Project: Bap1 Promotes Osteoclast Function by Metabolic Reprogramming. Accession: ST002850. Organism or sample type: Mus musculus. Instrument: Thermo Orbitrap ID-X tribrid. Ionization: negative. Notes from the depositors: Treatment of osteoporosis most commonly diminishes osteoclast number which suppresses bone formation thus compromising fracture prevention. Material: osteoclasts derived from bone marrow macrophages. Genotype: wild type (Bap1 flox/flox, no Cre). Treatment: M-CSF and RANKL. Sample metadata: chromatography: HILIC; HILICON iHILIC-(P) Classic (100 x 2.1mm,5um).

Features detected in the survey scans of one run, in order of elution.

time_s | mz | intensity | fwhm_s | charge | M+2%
451 | 155.002 | 1.4e4 | 55 | - | -
451 | 174.957 | 1.4e4 | 11 | - | -
451 | 116.072 | 1.2e4 | 9 | - | -
451 | 469.053 | 8.6e3 | 13 | 2 | -
451 | 96.009 | 5.3e3 | 293 | - | -
451 | 362.037 | 3.8e3 | 11 | - | -
451 | 230.126 | 3.5e3 | 11 | - | -
451 | 297.244 | 2.9e3 | 84 | - | -
451 | 460.168 | 2.9e3 | 7 | - | -
451 | 236.105 | 2.9e3 | 77 | - | -
451 | 158.130 | 1.8e3 | 9 | - | -
451 | 406.015 | 1.8e3 | 7 | - | -
451 | 387.200 | 1.7e3 | 19 | - | -
451 | 224.102 | 1.6e3 | 7 | - | -
453 | 114.056 | 7.9e3 | 126 | 1 | -
453 | 118.051 | 5.4e3 | 295 | - | -
453 | 111.009 | 3.8e3 | 17 | - | -
453 | 198.954 | 3.3e3 | 64 | - | -
453 | 154.087 | 2.2e3 | 67 | - | -
453 | 459.174 | 2.0e3 | 11 | - | -
453 | 242.176 | 1.9e3 | 67 | - | -
453 | 238.109 | 1.8e3 | 43 | - | -
453 | 199.098 | 1.8e3 | 69 | - | -
455 | 116.035 | 1.6e4 | 13 | - | -
455 | 129.019 | 1.3e4 | 11 | - | -
455 | 116.072 | 1.3e4 | 32 | - | -
455 | 101.024 | 1.2e4 | 8 | - | -
455 | 80.965 | 1.1e4 | 108 | - | -
455 | 276.932 | 2.2e3 | 37 | - | -
456 | 166.054 | 2.4e4 | 92 | - | -
456 | 116.928 | 2.0e4 | 30 | - | -
456 | 100.986 | 1.6e4 | 19 | - | -
456 | 95.980 | 1.3e4 | 51 | - | -
456 | 156.946 | 1.0e4 | 22 | - | -
456 | 194.906 | 8.3e3 | 36 | - | -
456 | 172.958 | 7.4e3 | 41 | - | -
456 | 154.947 | 7.3e3 | 54 | - | -
456 | 154.965 | 6.4e3 | 13 | - | -
456 | 270.029 | 3.6e3 | 11 | - | -
458 | 259.023 | 3.4e4 | 9 | - | -
458 | 74.025 | 2.5e4 | 228 | - | -
458 | 102.020 | 7.1e3 | 67 | - | -
458 | 138.971 | 3.2e3 | 9 | - | -
458 | 173.082 | 2.6e3 | 49 | - | -
458 | 169.087 | 2.0e3 | 61 | - | -
458 | 219.562 | 1.8e3 | 8 | - | -
458 | 440.132 | 1.6e3 | 11 | - | -
458 | 145.041 | 1.6e3 | 86 | - | -
460 | 672.800 | 2.0e4 | 8 | 2 | -
460 | 99.020 | 1.9e4 | 13 | - | -
460 | 425.081 | 1.8e4 | 9 | - | -
460 | 121.041 | 1.7e4 | 15 | - | -
460 | 402.995 | 1.1e4 | 9 | - | -
460 | 241.060 | 3.8e3 | 11 | - | -
460 | 116.025 | 3.5e3 | 99 | - | -
460 | 665.211 | 3.1e3 | 19 | - | -
460 | 448.198 | 2.5e3 | 11 | - | -
462 | 209.030 | 4.5e4 | 9 | 1 | -
462 | 165.040 | 1.6e4 | 11 | 1 | -
462 | 313.004 | 1.5e4 | 11 | - | -
462 | 288.950 | 7.5e3 | 13 | - | -
462 | 586.060 | 4.7e3 | 9 | - | -
462 | 270.939 | 3.1e3 | 13 | - | -
462 | 312.008 | 3.0e3 | 11 | - | -
462 | 736.845 | 2.6e3 | 8 | - | -
462 | 699.404 | 2.4e3 | 7 | - | -
462 | 390.981 | 1.8e3 | 9 | - | -
462 | 543.326 | 1.7e3 | 9 | - | -
464 | 262.954 | 1.2e4 | 13 | - | -
464 | 210.972 | 1.1e4 | 13 | - | -
464 | 200.965 | 9.9e3 | 7 | - | -
464 | 110.970 | 5.6e3 | 9 | - | -
464 | 275.089 | 5.2e3 | 9 | - | -
464 | 300.040 | 4.7e3 | 13 | - | -
464 | 99.926 | 4.2e3 | 41 | - | -
464 | 186.965 | 3.8e3 | 11 | - | -
464 | 209.976 | 3.4e3 | 11 | - | -
464 | 665.217 | 3.0e3 | 24 | 1 | -
464 | 132.995 | 2.9e3 | 13 | - | -
464 | 171.911 | 2.7e3 | 11 | - | -
464 | 366.927 | 1.7e3 | 13 | - | -
464 | 150.962 | 1.7e3 | 9 | - | -
464 | 287.954 | 1.7e3 | 11 | - | -
466 | 261.073 | 4.3e3 | 7 | - | -
466 | 243.062 | 4.1e3 | 7 | - | -
466 | 88.990 | 3.6e3 | 11 | - | -
466 | 515.320 | 3.4e3 | 9 | - | -
466 | 645.584 | 2.2e3 | 11 | - | -
466 | 135.945 | 2.0e3 | 45 | - | -
468 | 96.978 | 7.3e3 | 11 | - | -
468 | 190.036 | 5.2e3 | 11 | - | -
468 | 91.024 | 2.8e3 | 17 | - | -
468 | 130.041 | 2.5e3 | 82 | - | -
468 | 203.104 | 1.9e3 | 9 | - | -
470 | 116.928 | 1.6e4 | 30 | - | -
470 | 489.057 | 7.4e3 | 11 | - | -
470 | 468.561 | 5.6e3 | 9 | 2 | -
470 | 138.987 | 1.7e3 | 77 | - | -
471 | 194.927 | 1.7e4 | 7 | - | -
471 | 527.958 | 3.7e3 | 9 | - | -
